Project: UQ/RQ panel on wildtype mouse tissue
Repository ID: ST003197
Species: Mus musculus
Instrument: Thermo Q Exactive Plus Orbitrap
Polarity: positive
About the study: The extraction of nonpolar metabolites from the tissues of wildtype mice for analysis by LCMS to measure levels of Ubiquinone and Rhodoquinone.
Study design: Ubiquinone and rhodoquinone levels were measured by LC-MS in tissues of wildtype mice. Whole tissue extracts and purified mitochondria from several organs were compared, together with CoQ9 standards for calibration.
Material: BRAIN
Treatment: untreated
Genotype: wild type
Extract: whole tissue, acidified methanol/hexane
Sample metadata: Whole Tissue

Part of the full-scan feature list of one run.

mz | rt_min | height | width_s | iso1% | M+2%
745.575 | 10.85 | 1.5e4 | 3 | - | -
730.602 | 10.85 | 2.8e4 | 1 | - | -
806.450 | 10.85 | 2.7e4 | 2 | - | -
865.439 | 10.86 | 2.7e4 | 1 | - | -
868.455 | 10.86 | 1.8e4 | 6 | - | -
762.501 | 10.86 | 5.3e4 | 5 | - | -
781.559 | 10.86 | 2.8e4 | 2 | - | -
844.444 | 10.86 | 2.7e4 | 4 | - | -
795.582 | 10.86 | 2.1e4 | 1 | - | -
826.476 | 10.86 | 1.7e4 | 3 | - | -
820.608 | 10.87 | 4.3e4 | 2 | - | -
843.589 | 10.87 | 2.5e4 | 2 | - | -
865.427 | 10.87 | 2.3e4 | 2 | - | -
854.486 | 10.87 | 1.9e4 | 4 | - | -
705.583 | 10.87 | 1.5e4 | 25 | - | -
877.574 | 10.87 | 3.1e4 | 1 | - | -
736.548 | 10.87 | 2.7e4 | 1 | - | -
781.550 | 10.88 | 2.2e4 | 7 | - | -
941.473 | 10.88 | 1.8e4 | 2 | - | -
874.469 | 10.88 | 4.2e4 | 7 | - | -
884.526 | 10.88 | 1.8e4 | 3 | - | -
868.438 | 10.88 | 2.5e4 | 1 | - | -
869.448 | 10.88 | 2.4e4 | 2 | - | -
784.586 | 10.88 | 1.8e4 | 4 | - | -
871.451 | 10.88 | 1.4e4 | 2 | - | -
828.471 | 10.89 | 5.0e4 | 1 | - | -
748.310 | 10.89 | 2.8e4 | 2 | 52 | -
815.549 | 10.89 | 1.8e4 | 3 | - | -
634.449 | 10.90 | 1.4e4 | 3 | - | -
834.627 | 10.90 | 3.6e4 | 5 | - | -
754.543 | 10.91 | 2.3e4 | 4 | - | -
910.551 | 10.91 | 1.7e4 | 3 | - | -
748.246 | 10.91 | 3.5e4 | 1 | - | -
818.485 | 10.91 | 1.9e4 | 1 | - | -
637.519 | 10.91 | 2.9e4 | 12 | - | -
865.431 | 10.91 | 2.8e4 | 3 | - | -
843.441 | 10.91 | 1.8e4 | 3 | - | -
936.432 | 10.91 | 1.5e4 | 2 | - | -
862.434 | 10.92 | 1.6e4 | 1 | - | -
838.425 | 10.92 | 2.4e4 | 21 | - | -
857.508 | 10.92 | 1.9e4 | 1 | - | -
828.460 | 10.93 | 5.7e4 | 14 | - | -
907.527 | 10.93 | 1.8e4 | 5 | - | -
808.600 | 10.93 | 2.7e4 | 3 | - | -
846.448 | 10.94 | 3.0e4 | 2 | - | -
763.486 | 10.94 | 2.8e4 | 4 | - | -
906.623 | 10.94 | 2.8e4 | 8 | - | -
888.432 | 10.94 | 1.8e4 | 1 | - | -
936.425 | 10.94 | 1.6e4 | 1 | - | -
873.450 | 10.94 | 1.6e4 | 4 | - | -
730.594 | 10.94 | 3.2e4 | 9 | - | -
749.812 | 10.94 | 1.8e4 | 2 | - | -
903.598 | 10.94 | 3.6e4 | 4 | - | -
829.464 | 10.94 | 3.4e4 | 11 | - | -
843.588 | 10.94 | 2.4e4 | 5 | - | -
838.544 | 10.94 | 2.2e4 | 1 | - | -
942.466 | 10.94 | 1.6e4 | 2 | - | -
815.559 | 10.94 | 1.5e4 | 8 | - | -
762.499 | 10.94 | 4.5e4 | 3 | - | -
800.543 | 10.94 | 2.5e4 | 1 | - | -
890.443 | 10.94 | 1.6e4 | 1 | - | -
928.773 | 10.95 | 2.9e4 | 10 | - | -
892.639 | 10.95 | 2.2e4 | 11 | - | -
876.578 | 10.95 | 4.0e4 | 2 | - | -
854.467 | 10.95 | 1.7e4 | 2 | - | -
789.628 | 10.95 | 5.4e4 | 47 | - | -
860.552 | 10.95 | 2.9e4 | 2 | - | -
857.531 | 10.96 | 2.5e4 | 7 | - | -
826.470 | 10.96 | 1.8e4 | 4 | - | -
901.565 | 10.96 | 1.5e4 | 2 | - | -
891.452 | 10.96 | 2.0e4 | 11 | - | -
861.449 | 10.96 | 1.6e4 | 2 | - | -
867.449 | 10.96 | 4.1e4 | 41 | - | -
825.457 | 10.96 | 4.0e4 | 8 | - | -
842.409 | 10.96 | 2.8e4 | 3 | - | -
865.430 | 10.96 | 2.6e4 | 1 | - | -
818.466 | 10.96 | 1.9e4 | 4 | - | -
835.623 | 10.96 | 1.8e4 | 2 | - | -
808.584 | 10.97 | 1.9e4 | 9 | - | -
870.446 | 10.97 | 3.2e4 | 21 | - | -
868.439 | 10.97 | 4.0e4 | 11 | - | -
739.508 | 10.97 | 1.8e4 | 34 | - | -
889.429 | 10.97 | 1.5e4 | 7 | - | -
834.611 | 10.97 | 3.0e4 | 10 | - | -
844.435 | 10.97 | 2.9e4 | 8 | - | -
835.474 | 10.97 | 2.2e4 | 1 | - | -
898.465 | 10.97 | 1.7e4 | 10 | - | -
820.452 | 10.98 | 5.9e4 | 12 | - | -
875.470 | 10.98 | 2.8e4 | 31 | - | -
872.446 | 10.98 | 2.7e4 | 10 | - | -
941.471 | 10.98 | 2.6e4 | 10 | - | -
780.438 | 10.98 | 3.2e4 | 6 | - | -
871.448 | 10.98 | 1.8e4 | 11 | - | -
915.449 | 10.98 | 1.8e4 | 11 | - | -
852.475 | 10.98 | 1.5e4 | 3 | - | -
834.460 | 10.98 | 4.8e4 | 5 | 51 | -
781.426 | 10.98 | 2.8e4 | 2 | - | -
890.451 | 10.98 | 2.0e4 | 13 | - | -
843.568 | 10.98 | 2.7e4 | 6 | - | -
936.429 | 10.98 | 2.0e4 | 9 | - | -
